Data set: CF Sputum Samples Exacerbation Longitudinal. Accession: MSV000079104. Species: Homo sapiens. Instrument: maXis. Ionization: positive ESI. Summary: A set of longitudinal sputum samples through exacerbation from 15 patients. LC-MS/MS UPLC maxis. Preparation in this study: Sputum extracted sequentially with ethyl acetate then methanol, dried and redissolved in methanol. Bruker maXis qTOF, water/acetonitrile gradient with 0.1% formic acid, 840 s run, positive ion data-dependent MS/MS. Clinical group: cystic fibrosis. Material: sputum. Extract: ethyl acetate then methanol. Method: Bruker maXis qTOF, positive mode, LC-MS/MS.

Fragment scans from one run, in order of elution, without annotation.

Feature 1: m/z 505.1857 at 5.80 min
437.1950 10000 / 438.2027 6040 / 379.2750 2050 / 161.0196 2023 / 350.8653 2023 / 258.2859 1995 / 292.9991 1967 / 194.0154 1912 /
341.1021 1884 / 352.8870 1855 / 289.9411 1718 / 425.9249 1718 / 255.0051 1689 / 303.1216 1663 / 340.9220 1663 / 223.0245 1635 /
265.9673 1606 / 435.4490 1606 / 151.0348 1578 / 197.0615 1578 / 503.4042 1578 / 171.0194 1552

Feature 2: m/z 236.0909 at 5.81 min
107.0854 10000 / 135.0810 9644 / 200.9516 7500 / 110.9755 6787 / 140.9888 5713 / 134.9370 5298 / 173.0136 5000 / 125.0256 4761 /
135.9747 4524 / 216.9315 4404 / 222.9377 4346 / 182.9318 4226 / 182.9938 4226 / 125.0589 4167 / 169.0522 4167 / 150.0458 3989 /
142.9943 3928 / 143.0379 3870 / 199.9171 3870 / 151.0299 3809 / 105.0313 3750 / 155.0578 3750

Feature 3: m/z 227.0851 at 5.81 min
107.0864 10000 / 135.0802 6665 / 200.9511 6567 / 184.9658 3630 / 110.9746 2805 / 149.0394 2377 / 213.1086 2278 / 105.0252 2211 /
153.9149 2211 / 91.0566 2178 / 177.9727 2178 / 212.9285 2112 / 143.9964 2079 / 182.9367 2079 / 115.0327 2046 / 101.9519 1980 /
142.9784 1980 / 193.9350 1980 / 159.0583 1947 / 116.0103 1914 / 175.9870 1881 / 97.9922 1848

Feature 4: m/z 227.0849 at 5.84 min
107.0879 10000 / 114.0338 7832 / 110.9762 6865 / 128.9874 6626 / 135.0817 6265 / 123.0440 4277 / 143.9988 4277 / 209.9478 4277 /
112.9905 4216 / 127.0745 4158 / 191.9398 3977 / 184.9535 3796 / 140.9847 3735 / 96.0199 3674 / 114.9696 3674 / 145.0084 3555 /
160.0992 3555 / 199.9396 3555 / 119.0893 3433 / 173.9284 3374 / 197.9521 3374 / 209.9265 3374

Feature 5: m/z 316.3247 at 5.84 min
106.0861 10000 / 135.0811 7065 / 278.9024 5869 / 316.3241 5210 / 177.9992 4910 / 236.9430 4312 / 267.9188 4192 / 309.8978 4192 /
116.0553 3953 / 119.9575 3953 / 226.9434 3953 / 136.9908 3892 / 269.9320 3474 / 164.0618 3293 / 299.3146 3293 / 241.0401 3232 /
248.9491 3232 / 136.0862 3113 / 107.0891 3054 / 110.9814 3054 / 140.9852 3054 / 223.0952 2993

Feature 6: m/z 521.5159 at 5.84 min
337.2836 10000 / 323.2774 9136 / 424.9807 8877 / 519.3641 8706 / 339.9782 7329 / 184.0733 6895 / 432.4888 6895 / 319.0845 6812 /
398.0041 6812 / 518.3336 6812 / 347.0158 6377 / 519.1904 6123 / 498.4903 5864 / 442.5061 5605 / 451.1135 5605 / 395.4869 5430 /
424.4803 5430 / 300.1105 5347 / 386.1194 5347 / 397.0558 5347 / 428.2610 5347 / 432.8034 5088

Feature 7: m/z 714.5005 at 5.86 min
282.2816 10000 / 300.2928 3818 / 283.2858 2463 / 211.2087 837 / 437.1985 720 / 301.2942 674 / 438.1980 620 / 265.2720 542 /
357.0754 511 / 368.0724 496 / 564.5348 488 / 580.9233 488 / 611.1229 488 / 199.1131 465 / 413.2647 465 / 455.4501 465 /
652.8893 465 / 667.7300 465 / 407.2046 442 / 322.2599 434 / 413.1740 434 / 305.9655 426

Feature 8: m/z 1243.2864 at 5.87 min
322.2735 10000 / 324.2796 1908 / 323.2760 1833 / 1241.1123 1356 / 437.2063 984 / 914.6356 924 / 438.1852 834 / 322.3814 730 /
194.1373 701 / 1080.6576 701 / 438.1972 685 / 1127.6544 671 / 811.0109 641 / 974.5156 626 / 1101.9852 596 / 322.0242 581 /
962.9385 566 / 968.6039 551 / 1049.4178 522 / 1042.1710 462 / 1176.9824 447 / 529.8697 417

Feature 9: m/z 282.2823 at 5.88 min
107.0871 10000 / 200.0944 6050 / 252.8739 5967 / 158.9881 5713 / 119.0893 5464 / 270.1249 5376 / 237.1197 5293 / 230.9363 5210 /
116.9338 5127 / 177.0579 5127 / 215.8893 5044 / 108.0862 4958 / 146.9440 4958 / 197.0459 4958 / 233.9006 4958 / 170.9465 4873 /
146.0431 4790 / 260.9215 4790 / 269.8862 4790 / 210.9742 4622 / 266.2840 4622 / 103.0056 4539

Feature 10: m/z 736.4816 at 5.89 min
437.1974 10000 / 438.1991 7729 / 184.0779 5083 / 652.7368 2773 / 473.0694 2605 / 520.2021 2563 / 124.9988 2395 / 338.9185 2395 /
598.7778 2269 / 107.9662 2059 / 545.0211 1975 / 185.0808 1932 / 202.9904 1891 / 323.2790 1891 / 584.9308 1891 / 336.1725 1848 /
485.0701 1848 / 554.8640 1848 / 575.7830 1807 / 619.3073 1765 / 159.0910 1722 / 596.0927 1722

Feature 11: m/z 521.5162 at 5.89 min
337.2723 10000 / 498.5012 4956 / 173.0293 3362 / 413.9997 3362 / 437.1927 2932 / 442.4958 2888 / 325.0778 2844 / 499.0066 2844 /
359.9733 2803 / 408.8890 2803 / 233.0734 2673 / 349.8950 2673 / 386.4676 2673 / 446.8773 2629 / 451.4981 2629 / 219.2210 2500 /
292.9003 2457 / 447.8118 2457 / 436.3631 2413 / 478.1606 2413 / 480.4773 2413 / 404.4942 2371

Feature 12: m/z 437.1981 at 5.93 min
437.2020 10000 / 303.1276 2417 / 262.8993 2288 / 260.9088 2108 / 107.0871 1876 / 177.0128 1774 / 270.9335 1722 / 305.2314 1697 /
299.9181 1671 / 185.0131 1543 / 280.9869 1543 / 316.9799 1543 / 360.3661 1516 / 335.1990 1490 / 233.0127 1465 / 375.1353 1465 /
304.1371 1414 / 391.2909 1414 / 186.9210 1388 / 313.2074 1388 / 384.8673 1388 / 355.1187 1362

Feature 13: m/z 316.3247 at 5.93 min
316.3254 10000 / 106.0878 3877 / 298.3104 2988 / 299.3153 2544 / 221.9315 2159 / 145.1066 2130 / 272.3012 2072 / 212.1045 2012 /
215.8981 1953 / 206.8764 1923 / 240.9382 1923 / 290.9145 1923 / 102.0897 1804 / 194.9118 1804 / 282.9151 1775 / 117.0006 1746 /
226.8694 1746 / 237.1381 1627 / 158.9278 1598 / 125.0968 1569 / 97.9705 1538 / 135.0804 1538

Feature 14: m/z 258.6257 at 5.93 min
236.9484 10000 / 135.0850 7393 / 234.9384 5928 / 200.9295 5059 / 136.9308 4663 / 218.9363 4507 / 254.9608 4426 / 218.0116 3914 /
154.9432 3635 / 252.9485 3281 / 191.9391 2886 / 124.9721 2805 / 169.0526 2727 / 109.0151 2688 / 150.0483 2688 / 107.0864 2649 /
118.9214 2610 / 137.9335 2529 / 127.0409 2490 / 210.9727 2490 / 220.9408 2490 / 179.9722 2411

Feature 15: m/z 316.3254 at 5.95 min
316.3230 10000 / 298.3090 6924 / 299.3112 5771 / 278.9024 5220 / 102.0894 4231 / 155.0107 4175 / 269.9188 4065 / 274.9085 4065 /
249.9235 3735 / 140.9864 3682 / 272.2880 3625 / 296.9177 3625 / 265.1403 3516 / 136.0792 3462 / 236.9083 3406 / 134.9428 3296 /
231.8960 3296 / 199.9987 3242 / 280.9088 3242 / 223.8866 3132 / 291.8930 3132 / 253.9099 3076

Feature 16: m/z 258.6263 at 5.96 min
236.9527 10000 / 218.9414 7598 / 200.9251 7119 / 254.9598 6812 / 198.9201 4673 / 217.0761 4629 / 252.9551 3931 / 135.0833 3755 /
222.9409 3013 / 231.0694 2969 / 186.9129 2883 / 119.0437 2839 / 201.1515 2839 / 142.9918 2795 / 235.9596 2751 / 142.0566 2708 /
161.0701 2708 / 172.9769 2708 / 201.9256 2664 / 209.9507 2664 / 201.0668 2620 / 209.0634 2620

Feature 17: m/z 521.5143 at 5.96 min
337.2787 10000 / 164.0085 5186 / 481.2401 3015 / 507.9961 2798 / 338.2692 2407 / 263.2442 2147 / 480.4966 1779 / 441.1363 1541 /
484.7983 1541 / 386.0647 1497 / 423.8900 1497 / 442.3577 1475 / 98.9857 1454 / 184.0722 1388 / 167.1480 1345 / 282.1290 1323 /
417.2354 1323 / 438.2109 1323 / 519.1768 1279 / 135.9283 1237 / 390.3781 1237 / 482.2479 1237

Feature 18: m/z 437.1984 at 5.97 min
437.1970 10000 / 303.1242 2617 / 166.0415 1399 / 304.1245 1179 / 144.0250 929 / 370.8658 899 / 265.9089 839 / 184.0776 789 /
359.8751 729 / 168.0446 699 / 192.9579 689 / 201.9369 689 / 259.1144 679 / 222.9407 670 / 229.0853 670 / 284.8981 659 /
157.0617 620 / 169.0498 620 / 208.1091 620 / 290.9044 609 / 396.9447 599 / 124.9966 589

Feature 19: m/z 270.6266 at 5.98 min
169.0545 10000 / 135.0825 6450 / 160.0463 5630 / 154.9439 5322 / 107.0865 3723 / 206.9308 3723 / 179.0682 3420 / 110.9751 3376 /
231.9350 3118 / 170.0526 3030 / 210.9678 3030 / 133.0342 2944 / 189.0576 2944 / 181.0337 2900 / 206.9108 2900 / 236.0911 2900 /
125.9932 2815 / 106.0721 2771 / 191.9363 2683 / 147.0357 2598 / 155.9214 2598 / 93.0693 2554

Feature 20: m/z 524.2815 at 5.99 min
184.0753 10000 / 185.0789 2644 / 385.2790 1010 / 186.0793 983 / 324.2960 840 / 481.2404 840 / 219.2063 778 / 338.2691 706 /
337.2799 688 / 278.9656 679 / 481.8537 626 / 361.2780 608 / 135.0804 572 / 442.8517 572 / 376.8333 563 / 164.0108 554 /
185.1322 554 / 427.3513 554 / 161.1358 545 / 386.2798 536 / 336.2200 527 / 386.1641 527

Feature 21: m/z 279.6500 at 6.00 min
240.1015 10000 / 184.0743 7974 / 125.0013 6958 / 112.9910 3831 / 136.9311 2316 / 181.0266 2028 / 162.9494 1802 / 180.9601 1777 /
139.0329 1627 / 107.0877 1277 / 260.8831 1239 / 241.1070 1227 / 244.1772 1214 / 172.9534 1164 / 134.9440 1101 / 254.9975 1101 /
198.9697 1076 / 101.9580 976 / 236.9512 976 / 154.9434 951 / 230.9938 951 / 242.9224 951

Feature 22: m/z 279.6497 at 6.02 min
112.9913 10000 / 184.0772 9912 / 125.0005 6260 / 240.1024 5698 / 210.9679 3828 / 200.9283 3176 / 135.0804 3027 / 136.9312 2551 /
231.0815 2493 / 125.0256 2404 / 250.1312 2196 / 188.9318 2136 / 107.0891 2107 / 101.9539 2078 / 221.9404 2078 / 167.0476 2047 /
174.9456 2047 / 232.9246 2047 / 252.9208 2047 / 180.9621 2018 / 161.0120 1989 / 150.0239 1869

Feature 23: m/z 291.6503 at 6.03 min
184.0766 10000 / 240.0978 2756 / 124.9989 2477 / 225.0913 2196 / 214.9128 2126 / 198.9603 2056 / 181.0232 2009 / 118.9222 1963 /
135.9260 1823 / 152.9522 1682 / 210.9034 1613 / 269.9255 1565 / 95.0865 1495 / 137.0257 1495 / 161.9807 1495 / 134.9388 1472 /
206.9051 1472 / 202.0869 1426 / 112.9928 1401 / 125.0189 1401 / 127.0027 1378 / 281.1037 1378

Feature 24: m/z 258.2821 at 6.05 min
234.9390 10000 / 236.9486 8438 / 200.9473 7573 / 256.2997 6880 / 212.9212 5605 / 107.0932 4912 / 254.9609 4912 / 133.0501 4045 /
207.9599 3872 / 218.9394 3872 / 250.9439 3816 / 123.0286 3757 / 91.0547 3699 / 164.9323 3699 / 200.9199 3584 / 119.0872 3411 /
136.9279 3352 / 258.2803 3352 / 216.9550 3296 / 252.9531 3296 / 193.9765 3237 / 216.9308 3237

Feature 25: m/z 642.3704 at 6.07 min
339.2907 10000 / 340.2936 2639 / 268.0651 1600 / 112.1164 992 / 188.0940 992 / 402.9187 992 / 421.0797 976 / 439.1947 976 /
562.2863 944 / 476.9081 928 / 220.0406 912 / 250.0462 896 / 167.1480 880 / 206.1071 880 / 263.0542 880 / 532.6771 864 /
500.2344 832 / 517.7674 832 / 540.3015 832 / 481.2642 816 / 516.8168 816 / 184.0668 800

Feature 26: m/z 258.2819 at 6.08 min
200.9294 10000 / 236.9511 9492 / 198.9195 7129 / 105.0701 5317 / 234.9442 3967 / 136.9465 3037 / 248.9386 2996 / 118.9191 2742 /
194.9072 2617 / 176.9017 2573 / 237.9018 2489 / 211.0884 2405 / 254.8812 2405 / 157.9183 2279 / 204.9202 2279 / 224.9211 2279 /
129.0564 2194 / 144.9293 2194 / 218.9391 2152 / 238.9467 2152 / 107.0831 2109 / 246.9310 2109

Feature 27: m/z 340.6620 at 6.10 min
292.1548 10000 / 176.9811 6851 / 242.9286 6294 / 320.9537 6113 / 306.9026 5928 / 296.0129 5742 / 295.7513 5649 / 224.1041 5557 /
289.9038 5557 / 155.1470 5371 / 291.9881 5371 / 200.0184 5278 / 233.9889 5278 / 284.9406 5278 / 305.9063 5278 / 334.8857 5278 /
231.8930 5186 / 182.0983 5093 / 188.1447 5093 / 185.0862 5000 / 320.1982 5000 / 240.0986 4907

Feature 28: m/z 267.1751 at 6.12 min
98.9855 10000 / 136.9310 2494 / 219.9229 1837 / 239.9367 1707 / 225.0465 1602 / 116.9963 1522 / 140.9557 1392 / 105.0680 1365 /
185.9075 1365 / 189.1644 1365 / 220.9748 1365 / 123.0219 1339 / 124.0195 1339 / 230.9358 1287 / 237.9356 1260 / 262.1254 1155 /
254.9575 1129 / 202.9223 1050 / 108.0903 919 / 127.0162 394 / 116.9274 262 / 135.9446 236

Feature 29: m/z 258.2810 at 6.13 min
236.9504 10000 / 200.9285 6240 / 218.9402 5981 / 252.9465 4673 / 254.9658 4380 / 234.9412 3726 / 216.9265 2810 / 124.9744 2418 /
241.9370 2418 / 211.0190 2354 / 103.0743 2222 / 204.8804 2124 / 232.9367 2091 / 133.9816 2026 / 155.9214 1993 / 157.0193 1993 /
256.3036 1993 / 163.9242 1960 / 173.9389 1960 / 235.9424 1896 / 201.9313 1765 / 216.9609 1765

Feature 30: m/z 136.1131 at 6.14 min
116.9325 10000 / 120.0795 9326 / 133.9793 5464 / 136.1135 5376 / 115.9695 5293 / 120.9448 5044 / 134.0968 4958 / 105.0701 4707 /
118.9243 4707 / 101.9479 4539 / 106.0672 4539 / 122.9469 4119 / 105.0558 3445 / 118.0686 3110 / 121.0885 2522

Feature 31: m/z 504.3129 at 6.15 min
363.2916 10000 / 422.8254 3018 / 123.0816 2983 / 392.8317 2507 / 357.1431 2373 / 388.9013 2373 / 163.1530 2203 / 330.9023 2169 /
444.2643 2169 / 302.9962 2135 / 237.1167 2102 / 123.1169 2034 / 164.1511 2034 / 135.1220 1932 / 455.7857 1898 / 354.6501 1864 /
109.0629 1831 / 406.8753 1831 / 399.8326 1729 / 167.1068 1694 / 149.1379 1661 / 304.8907 1661

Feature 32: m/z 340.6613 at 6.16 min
258.0077 10000 / 326.0355 8960 / 306.0072 7549 / 266.0550 6982 / 212.9169 6885 / 243.9316 6602 / 289.0074 6602 / 248.0236 6416 /
192.9610 6318 / 270.9972 6318 / 202.0331 6133 / 240.0009 6040 / 272.0320 5942 / 316.8878 5942 / 292.9073 5850 / 270.8909 5757 /
302.8923 5757 / 248.8737 5659 / 299.0874 5659 / 136.9385 5566 / 138.9404 5474 / 193.8989 5474

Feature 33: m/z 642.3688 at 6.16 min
339.2961 10000 / 558.3300 5835 / 188.0926 3892 / 153.0773 3643 / 559.3243 3257 / 341.2928 2761 / 206.1108 2466 / 342.3087 2307 /
152.0674 2285 / 540.3134 2217 / 606.3351 2150 / 505.1875 1877 / 425.1325 1787 / 340.2909 1765 / 363.3076 1652 / 503.2569 1606 /
541.3158 1583 / 277.0840 1471 / 276.0646 1448 / 307.0700 1448 / 608.3512 1381 / 237.1136 1357

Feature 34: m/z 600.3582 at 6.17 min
516.3089 10000 / 517.3228 3848 / 188.0908 3315 / 276.0650 2979 / 220.0415 2388 / 499.3090 2191 / 122.0680 2135 / 481.7926 2023 /
454.9023 1967 / 493.3942 1770 / 232.0567 1686 / 434.8346 1686 / 446.1035 1686 / 507.2114 1686 / 308.9911 1658 / 525.1114 1658 /
479.2143 1630 / 206.0928 1517 / 327.1731 1461 / 359.8751 1461 / 438.3443 1461 / 535.8235 1461

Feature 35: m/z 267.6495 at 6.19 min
184.0750 10000 / 240.1014 7227 / 125.0014 4683 / 154.9487 4363 / 210.9709 4226 / 112.9863 4182 / 99.9921 3682 / 181.0261 3455 /
195.0313 3455 / 260.9738 3408 / 213.9927 3181 / 212.1480 2954 / 223.0298 2954 / 239.9383 2954 / 98.9921 2817 / 105.1150 2773 /
176.9731 2773 / 190.9642 2773 / 230.9998 2727 / 213.9607 2681 / 216.9682 2681 / 192.9563 2637

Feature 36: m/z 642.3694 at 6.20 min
339.2933 10000 / 558.3298 4429 / 152.0696 2479 / 562.2485 2173 / 348.1067 2145 / 535.3077 1838 / 500.2522 1810 / 442.5251 1782 /
463.2395 1782 / 540.3127 1755 / 104.1082 1699 / 467.7644 1699 / 619.1191 1643 / 206.1053 1588 / 276.0663 1588 / 405.1670 1588 /
469.2420 1588 / 107.0685 1560 / 541.3118 1560 / 295.0808 1532 / 228.1292 1504 / 584.2455 1476

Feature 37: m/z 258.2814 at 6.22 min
252.9551 10000 / 236.9470 9775 / 136.9332 8799 / 198.9211 8647 / 254.9568 7817 / 234.9438 7671 / 134.9417 7368 / 202.9422 6016 /
148.0728 5264 / 200.9265 5186 / 158.9278 5112 / 200.9493 4888 / 191.9446 4812 / 97.9922 4587 / 172.9586 4360 / 229.0198 4360 /
218.9417 4285 / 212.9223 4060 / 222.9139 4060 / 155.9264 3835 / 234.8817 3835 / 216.9330 3760

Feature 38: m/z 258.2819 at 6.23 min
136.9313 10000 / 118.9214 7754 / 200.9254 6650 / 236.9478 6475 / 234.9380 4846 / 154.9411 4583 / 218.9402 4053 / 198.9190 3701 /
172.9524 3127 / 106.9656 3083 / 210.9207 3083 / 138.9357 3040 / 147.9155 2996 / 209.9536 2952 / 190.9560 2688 / 248.9468 2688 /
176.9467 2644 / 235.9308 2644 / 140.9675 2379 / 188.9837 2379 / 192.9565 2379 / 212.9169 2335

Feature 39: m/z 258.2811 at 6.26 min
136.9321 10000 / 154.9443 5151 / 236.9487 4214 / 218.9380 3245 / 169.0600 3145 / 252.9509 3110 / 118.9218 3076 / 254.9574 3076 /
234.9408 3010 / 216.9287 2910 / 200.9267 2742 / 217.9293 2374 / 208.9023 2341 / 190.9642 2274 / 210.9352 2207 / 102.0927 2107 /
199.9142 2074 / 176.9334 1907 / 225.1182 1873 / 164.9680 1840 / 210.9698 1840 / 189.9617 1805

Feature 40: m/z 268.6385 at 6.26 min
184.0742 10000 / 112.9923 9580 / 131.0066 8462 / 104.1070 8320 / 180.9572 7202 / 210.9699 5942 / 230.9445 5874 / 192.9594 5386 /
244.9341 5312 / 254.9995 5244 / 198.9474 5034 / 109.1107 4824 / 166.9597 4614 / 186.9401 4614 / 195.9217 4614 / 258.0365 4407 /
169.0548 4336 / 136.9941 4265 / 250.1343 4265 / 198.9684 4197 / 212.1625 4126 / 163.0209 4055

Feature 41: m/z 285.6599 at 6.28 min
184.0749 10000 / 112.9931 5542 / 268.3027 4968 / 104.1073 3950 / 210.9749 3281 / 244.0311 2739 / 192.9598 2517 / 250.9218 2484 /
194.9034 2421 / 149.0358 2261 / 252.9657 2197 / 230.9354 2166 / 104.0627 2070 / 150.0336 2039 / 125.0011 2007 / 213.0824 2007 /
160.9590 1975 / 256.1219 1975 / 258.0445 1975 / 269.9156 1942 / 180.9620 1910 / 131.0013 1879

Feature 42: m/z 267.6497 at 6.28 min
112.9924 10000 / 184.0752 9019 / 162.9485 6421 / 139.0342 6226 / 155.9189 6177 / 210.9640 5244 / 192.9576 4314 / 198.9696 3774 /
214.9429 3381 / 109.1087 3137 / 232.9580 3137 / 130.0259 3088 / 134.9417 3040 / 169.0522 3040 / 172.9518 3040 / 185.0808 2991 /
192.9993 2991 / 156.9270 2942 / 245.9499 2942 / 104.1089 2893 / 233.9280 2844 / 136.9288 2793

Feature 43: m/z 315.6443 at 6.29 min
184.0732 10000 / 296.0548 5254 / 313.2061 4102 / 158.0384 3186 / 312.9182 3118 / 228.9807 3018 / 245.9156 2644 / 240.1004 2610 /
212.2421 2507 / 210.9680 2474 / 286.1616 2440 / 158.1660 2407 / 214.9211 2373 / 199.9762 2305 / 132.0261 2272 / 269.9240 2272 /
235.0434 2238 / 235.0007 2203 / 105.1068 2169 / 135.9237 2169 / 135.1197 2135 / 211.9162 2135

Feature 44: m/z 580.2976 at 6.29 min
104.1063 10000 / 449.2026 4824 / 534.2935 3777 / 268.0308 2832 / 479.2666 2483 / 315.2743 2448 / 280.0236 2378 / 467.2324 2238 /
418.8285 2203 / 502.3287 2168 / 476.2197 2133 / 104.1338 2098 / 231.8930 2098 / 441.2282 2098 / 361.3566 2028 / 437.8528 1993 /
496.2496 1993 / 387.1643 1958 / 506.2527 1958 / 406.8311 1923 / 457.2102 1923 / 392.1969 1888

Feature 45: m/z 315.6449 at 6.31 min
212.2386 10000 / 180.9507 9492 / 242.9100 8062 / 269.1478 8062 / 213.8879 7959 / 299.2010 7754 / 245.0176 7246 / 134.9463 7041 /
237.9909 6938 / 247.9296 6836 / 314.0704 6836 / 289.9547 6733 / 255.9021 6631 / 255.1450 6528 / 287.9182 6528 / 249.9203 6328 /
254.2017 6123 / 97.9902 6021 / 232.9295 6021 / 176.9467 5815 / 251.9225 5815 / 281.9051 5815

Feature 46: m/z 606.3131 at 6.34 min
104.1074 10000 / 606.3094 8467 / 504.2821 4685 / 501.2346 4265 / 560.3134 4204 / 475.2231 4055 / 445.2098 3364 / 321.2176 2883 /
508.7661 2642 / 240.0955 2402 / 268.0258 2012 / 240.0339 1952 / 281.1571 1952 / 457.7253 1952 / 530.2271 1892 / 339.2852 1862 /
399.1922 1832 / 436.1969 1832 / 442.2154 1832 / 453.1976 1802 / 506.2911 1742 / 254.9892 1711

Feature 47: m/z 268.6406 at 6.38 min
188.9226 10000 / 217.9176 6279 / 180.9465 5659 / 152.9535 5347 / 164.9308 5273 / 187.9974 5273 / 223.9283 5273 / 193.0546 5039 /
202.9365 4807 / 111.0757 4651 / 153.1308 4497 / 134.9463 4109 / 123.0396 4031 / 217.0488 4031 / 233.9189 4031 / 132.8483 3953 /
154.9413 3799 / 182.9211 3799 / 226.2872 3567 / 238.9374 3489 / 137.0956 3411 / 264.0558 3411

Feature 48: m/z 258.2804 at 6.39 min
236.9488 10000 / 198.9198 9121 / 218.9395 8496 / 252.9535 8340 / 194.9192 5132 / 192.9468 4404 / 106.9779 4197 / 200.9277 4197 /
234.9447 3833 / 182.9157 3574 / 198.9727 3574 / 191.9418 3472 / 248.9365 3264 / 175.0273 3213 / 159.9406 3057 / 230.9284 3057 /
250.8462 3057 / 124.9744 3005 / 198.9390 3005 / 199.9311 3005 / 200.9991 3005 / 136.9284 2954

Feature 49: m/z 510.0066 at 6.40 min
184.0768 10000 / 418.8244 5083 / 464.8335 4189 / 337.2060 3799 / 351.8820 3574 / 371.8814 3464 / 415.3574 3464 / 450.8492 3408 /
388.8930 3352 / 195.1814 3240 / 373.8836 3240 / 404.8318 3240 / 415.8402 3240 / 463.8900 3240 / 448.0434 3184 / 477.0950 3127 /
507.3414 3074 / 441.3077 3018 / 493.2350 3018 / 392.8665 2961 / 471.8279 2961 / 367.3369 2905

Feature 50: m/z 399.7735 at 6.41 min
339.2281 10000 / 321.2117 8657 / 397.2918 8403 / 332.9026 7310 / 295.2020 6304 / 341.2266 6221 / 314.1375 6050 / 334.8383 5967 /
340.2448 5967 / 264.1755 5884 / 270.1740 5884 / 104.1053 5796 / 282.9118 5210 / 322.8604 5210 / 351.1390 5210 / 364.0477 5210 /
252.1402 5127 / 296.8669 5127 / 356.9325 5127 / 371.3826 4958 / 357.1506 4873 / 300.1105 4707

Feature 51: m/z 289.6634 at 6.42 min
184.0755 10000 / 256.0059 6641 / 125.0011 4836 / 210.9690 4426 / 254.9956 4343 / 112.9905 4099 / 252.9530 3770 / 113.9977 3157 /
275.0999 2991 / 238.9221 2952 / 142.9047 2788 / 267.9151 2788 / 139.0155 2664 / 214.9633 2622 / 258.0556 2622 / 149.1330 2583 /
180.9596 2583 / 249.1093 2583 / 169.0419 2542 / 240.0302 2500 / 178.9431 2458 / 167.0502 2418

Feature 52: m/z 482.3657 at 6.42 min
104.1080 10000 / 184.0750 6519 / 482.3626 2603 / 105.1081 1466 / 313.2793 1233 / 340.2948 897 / 125.0015 802 / 339.2914 750 /
408.3580 664 / 308.3058 655 / 166.0656 612 / 349.3182 603 / 418.2381 603 / 265.0885 595 / 332.8275 595 / 283.0792 586 /
293.9776 560 / 369.8730 560 / 182.0393 543 / 357.9560 543 / 360.0413 543 / 106.1172 526

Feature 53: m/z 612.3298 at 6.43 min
485.2722 10000 / 104.1081 3640 / 544.3392 3103 / 486.2726 1525 / 481.2423 1334 / 429.8481 1300 / 146.9802 1127 / 203.0061 1109 /
487.8047 1005 / 122.0614 988 / 497.5717 988 / 205.0684 970 / 421.7947 953 / 326.9536 936 / 428.8378 936 / 485.5436 884 /
206.0528 867 / 342.8797 849 / 492.8152 832 / 522.3559 815 / 318.0651 797 / 508.2354 797

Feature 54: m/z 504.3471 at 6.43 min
445.2764 10000 / 446.2789 4011 / 104.1069 1946 / 146.9842 1638 / 365.3037 1467 / 349.8690 1382 / 345.2608 1262 / 216.0706 1177 /
412.9435 1160 / 112.8552 1058 / 374.8848 1058 / 123.1147 1041 / 349.1248 1024 / 396.8417 1024 / 365.1459 1007 / 461.1336 1007 /
290.1614 973 / 147.1129 939 / 339.2960 939 / 351.8671 922 / 460.2397 922 / 450.2029 905

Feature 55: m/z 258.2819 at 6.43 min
236.9478 10000 / 254.9614 6006 / 218.9412 5000 / 200.9272 4883 / 136.9307 3877 / 199.9958 3643 / 172.9717 3101 / 198.9259 2983 /
194.9201 2712 / 190.9670 2673 / 207.0797 2480 / 178.9111 2404 / 212.9169 2404 / 154.9499 2365 / 210.9409 2365 / 118.9233 2325 /
232.9337 2325 / 201.9539 2249 / 234.9403 2249 / 198.9699 2209 / 104.1094 2131 / 188.9591 2131

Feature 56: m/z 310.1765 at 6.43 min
184.0756 10000 / 162.9510 6626 / 240.1051 6504 / 288.9338 5889 / 296.0573 5400 / 240.0332 4478 / 105.1129 4417 / 260.7329 4355 /
260.8607 4355 / 244.0248 4050 / 167.0463 3987 / 210.9675 3987 / 177.0473 3926 / 269.9216 3865 / 123.1213 3804 / 208.0144 3804 /
118.9178 3743 / 196.1307 3743 / 136.9337 3682 / 222.0886 3682 / 258.9932 3621 / 247.1969 3557

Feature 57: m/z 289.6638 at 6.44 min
104.1101 10000 / 184.0735 8027 / 256.0100 7349 / 112.9910 6665 / 195.1452 6191 / 149.0314 5508 / 206.8993 5034 / 237.9963 5034 /
197.0962 4966 / 229.9273 4966 / 258.0173 4761 / 258.9260 4695 / 251.9317 4490 / 251.1174 4421 / 231.9203 4353 / 235.9382 4353 /
241.0123 4353 / 209.9564 4219 / 218.0557 4219 / 158.9429 4150 / 266.9257 4150 / 222.0145 4082

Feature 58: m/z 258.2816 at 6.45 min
200.9279 10000 / 236.9519 6289 / 198.9195 5498 / 218.9440 5156 / 204.9402 2681 / 252.9528 2474 / 158.9755 2302 / 185.9021 2302 /
234.9466 2302 / 190.9615 2268 / 154.9449 2200 / 181.9829 2200 / 213.8967 2200 / 186.9210 2130 / 153.0938 2062 / 194.9229 1993 /
210.9265 1959 / 100.9876 1890 / 172.9979 1855 / 203.9414 1855 / 195.9718 1821 / 212.9314 1821

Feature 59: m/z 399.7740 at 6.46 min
283.2599 10000 / 339.2226 7109 / 397.2973 3669 / 340.2356 3623 / 331.1341 3440 / 372.7800 3303 / 146.1225 3210 / 340.2260 3164 /
339.9158 3120 / 325.8893 3074 / 313.2108 2981 / 220.0853 2935 / 244.9148 2935 / 322.2153 2935 / 381.2737 2891 / 124.9988 2844 /
182.0312 2844 / 242.9348 2844 / 283.1160 2844 / 199.0750 2798 / 331.2246 2798 / 332.1960 2798

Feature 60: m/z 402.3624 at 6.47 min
283.2673 10000 / 317.1890 2289 / 284.2740 2266 / 208.9656 1687 / 314.8928 1638 / 357.8506 1519 / 261.2722 1494 / 313.8518 1494 /
162.9496 1398 / 319.1930 1349 / 320.1697 1349 / 363.8578 1326 / 353.0328 1277 / 358.2268 1277 / 231.1027 1229 / 262.9283 1229 /
283.0926 1229 / 104.1053 1205 / 176.9652 1205 / 313.2107 1205 / 331.2210 1205 / 339.2175 1205
